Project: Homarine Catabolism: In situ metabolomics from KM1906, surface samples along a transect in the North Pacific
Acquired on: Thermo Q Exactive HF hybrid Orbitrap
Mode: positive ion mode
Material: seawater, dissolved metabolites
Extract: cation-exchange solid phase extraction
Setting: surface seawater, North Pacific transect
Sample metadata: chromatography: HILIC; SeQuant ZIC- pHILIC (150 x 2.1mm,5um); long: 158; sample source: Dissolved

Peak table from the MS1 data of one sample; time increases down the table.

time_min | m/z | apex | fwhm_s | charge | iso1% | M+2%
4.85 | 107.061 | 4.7e4 | 10 | - | - | -
4.85 | 69.045 | 4.5e4 | 13 | - | - | -
4.85 | 110.072 | 4.1e4 | 22 | - | - | -
4.85 | 84.056 | 3.1e4 | 18 | - | - | -
4.85 | 219.048 | 2.9e4 | 23 | - | - | -
4.85 | 172.884 | 2.3e4 | 17 | - | - | -
4.85 | 113.060 | 1.7e4 | 15 | - | - | -
4.85 | 121.051 | 1.7e4 | 4 | - | - | -
4.87 | 123.056 | 3.3e4 | 15 | - | - | -
4.87 | 73.040 | 2.6e4 | 23 | - | - | -
4.87 | 105.070 | 2.6e4 | 21 | - | - | -
4.87 | 150.128 | 2.1e4 | 6 | - | - | -
4.87 | 95.801 | 1.9e4 | 22 | - | - | -
4.88 | 97.042 | 1.1e5 | 25 | - | - | -
4.88 | 141.047 | 9.8e4 | 28 | - | - | -
4.88 | 204.066 | 9.8e4 | 79 | - | - | -
4.88 | 98.049 | 4.3e4 | 25 | - | - | -
4.88 | 98.052 | 3.4e4 | 24 | - | - | -
4.88 | 111.067 | 3.4e4 | 20 | - | - | -
4.88 | 243.207 | 2.5e4 | 30 | - | - | -
4.88 | 137.071 | 2.4e4 | 41 | - | - | -
4.88 | 237.100 | 2.3e4 | 13 | - | - | -
4.88 | 330.264 | 2.3e4 | 17 | - | - | -
4.88 | 239.128 | 2.2e4 | 26 | - | - | -
4.88 | 288.113 | 1.9e4 | 18 | - | - | -
4.88 | 304.248 | 1.8e4 | 33 | - | - | -
4.88 | 208.181 | 1.7e4 | 18 | - | - | -
4.88 | 256.072 | 1.6e4 | 29 | - | - | -
4.90 | 168.066 | 5.4e4 | 56 | - | - | -
4.90 | 203.045 | 3.0e4 | 50 | - | - | -
4.90 | 140.082 | 1.6e4 | 11 | - | - | -
4.92 | 369.135 | 6.4e4 | 48 | - | - | -
4.92 | 242.045 | 3.7e4 | 50 | - | - | -
4.92 | 187.126 | 2.9e4 | 169 | - | - | -
4.92 | 155.107 | 2.7e4 | 28 | - | - | -
4.92 | 233.056 | 2.7e4 | 29 | - | - | -
4.92 | 70.041 | 2.7e4 | 12 | - | - | -
4.92 | 144.081 | 2.6e4 | 19 | - | - | -
4.92 | 116.053 | 2.6e4 | 65 | - | - | -
4.92 | 432.238 | 2.0e4 | 11 | - | - | -
4.92 | 382.130 | 1.9e4 | 34 | - | - | -
4.92 | 709.515 | 1.8e4 | 46 | - | - | -
4.92 | 302.306 | 1.7e4 | 25 | - | - | -
4.92 | 127.050 | 1.5e4 | 8 | - | - | -
4.93 | 314.147 | 2.8e4 | 63 | - | - | -
4.93 | 178.123 | 2.3e4 | 17 | - | - | -
4.93 | 108.045 | 2.1e4 | 22 | - | - | -
4.93 | 139.075 | 1.8e4 | 26 | - | - | -
4.93 | 154.086 | 1.7e4 | 6 | - | - | -
4.93 | 129.066 | 1.7e4 | 9 | - | - | -
4.93 | 183.169 | 1.6e4 | 29 | - | - | -
4.93 | 482.405 | 1.5e4 | 9 | - | - | -
4.93 | 170.081 | 1.5e4 | 16 | - | - | -
4.95 | 102.092 | 9.9e4 | 166 | - | - | -
4.95 | 300.998 | 3.0e4 | 22 | - | - | -
4.95 | 164.034 | 2.3e4 | 28 | - | - | -
4.95 | 109.076 | 2.1e4 | 18 | - | - | -
4.95 | 167.082 | 1.8e4 | 35 | - | - | -
4.95 | 199.054 | 1.6e4 | 10 | - | - | -
4.96 | 181.061 | 2.2e4 | 81 | - | - | -
4.96 | 218.211 | 2.1e4 | 31 | - | - | -
4.96 | 264.160 | 1.6e4 | 17 | - | - | -
4.96 | 292.061 | 1.6e4 | 13 | - | - | -
4.98 | 131.043 | 2.8e4 | 25 | - | - | -
4.98 | 77.039 | 2.7e4 | 29 | - | - | -
4.98 | 199.049 | 2.3e4 | 47 | - | - | -
4.99 | 520.356 | 8.6e4 | 21 | 1 | 34 | -
4.99 | 208.170 | 2.1e4 | 16 | - | - | -
4.99 | 158.081 | 2.1e4 | 16 | - | - | -
4.99 | 68.050 | 1.9e4 | 29 | - | - | -
4.99 | 189.149 | 1.7e4 | 15 | - | - | -
4.99 | 242.063 | 1.6e4 | 16 | - | - | -
5.01 | 155.082 | 3.6e4 | 33 | - | - | -
5.01 | 140.046 | 3.2e4 | 31 | - | - | -
5.01 | 334.311 | 2.5e4 | 13 | - | - | -
5.01 | 111.081 | 1.6e4 | 16 | - | - | -
5.02 | 105.045 | 3.3e4 | 9 | - | - | -
5.02 | 155.045 | 2.4e4 | 30 | - | - | -
5.02 | 125.082 | 2.2e4 | 34 | - | - | -
5.02 | 165.066 | 1.8e4 | 20 | - | - | -
5.02 | 288.253 | 1.6e4 | 22 | - | - | -
5.04 | 404.032 | 2.7e4 | 29 | - | - | -
5.04 | 216.020 | 2.5e4 | 29 | - | - | -
5.04 | 154.119 | 2.3e4 | 18 | - | - | -
5.04 | 125.043 | 2.1e4 | 10 | - | - | -
5.04 | 183.102 | 2.0e4 | 8 | - | - | -
5.04 | 244.061 | 1.9e4 | 31 | - | - | -
5.04 | 493.327 | 1.9e4 | 25 | - | - | -
5.04 | 65.027 | 1.7e4 | 8 | - | - | -
5.04 | 153.077 | 1.7e4 | 29 | - | - | -
5.04 | 207.040 | 1.6e4 | 10 | - | - | -
5.05 | 148.993 | 3.7e4 | 32 | - | - | -
5.07 | 98.985 | 3.7e4 | 140 | - | - | -
5.07 | 428.276 | 1.9e4 | 17 | - | - | -
5.08 | 277.922 | 3.9e4 | 21 | - | - | -
5.08 | 100.040 | 3.1e4 | 23 | - | - | -
5.08 | 278.212 | 1.7e4 | 19 | - | - | -
5.08 | 188.128 | 1.7e4 | 15 | - | - | -
5.10 | 187.050 | 1.2e5 | 37 | - | - | -
5.10 | 312.229 | 2.9e4 | 30 | - | - | -
